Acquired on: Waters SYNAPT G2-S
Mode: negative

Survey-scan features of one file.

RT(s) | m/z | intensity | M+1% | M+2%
815 | 162.839 | 7.1e2 | - | -
815 | 182.921 | 6.7e2 | - | -
815 | 310.858 | 6.6e2 | - | -
815 | 180.900 | 4.4e2 | - | -
815 | 208.897 | 3.6e2 | - | -
815 | 164.837 | 2.8e2 | - | -
816 | 184.877 | 3.6e2 | - | -
817 | 136.910 | 2.4e2 | - | -
818 | 320.886 | 1.9e3 | - | -
818 | 218.868 | 3.4e2 | - | -
819 | 276.895 | 6.0e2 | - | -
819 | 337.862 | 3.3e2 | - | -
819 | 196.922 | 3.0e2 | - | -
821 | 276.897 | 5.1e2 | - | -
821 | 476.778 | 3.8e2 | - | -
822 | 340.836 | 1.3e3 | 15 | -
822 | 228.979 | 8.4e2 | - | -
822 | 228.955 | 5.9e2 | - | -
822 | 230.977 | 4.1e2 | - | -
822 | 184.965 | 4.0e2 | - | -
822 | 408.789 | 3.9e2 | - | -
822 | 324.864 | 3.8e2 | - | -
822 | 308.864 | 3.6e2 | - | -
822 | 335.861 | 3.5e2 | - | -
822 | 476.772 | 3.4e2 | - | -
822 | 554.719 | 2.8e2 | - | -
822 | 404.848 | 2.6e2 | - | -
823 | 190.928 | 3.7e3 | - | -
823 | 194.905 | 1.3e3 | - | -
823 | 303.862 | 4.9e2 | - | -
823 | 278.853 | 4.9e2 | - | -
823 | 338.860 | 4.4e2 | - | -
823 | 466.816 | 4.2e2 | - | -
823 | 188.933 | 3.4e2 | - | -
823 | 482.790 | 3.3e2 | - | -
823 | 152.895 | 3.2e2 | - | -
823 | 187.929 | 2.7e2 | - | -
823 | 171.958 | 2.6e2 | - | -
824 | 146.938 | 2.0e3 | 9 | -
824 | 336.859 | 2.0e3 | - | -
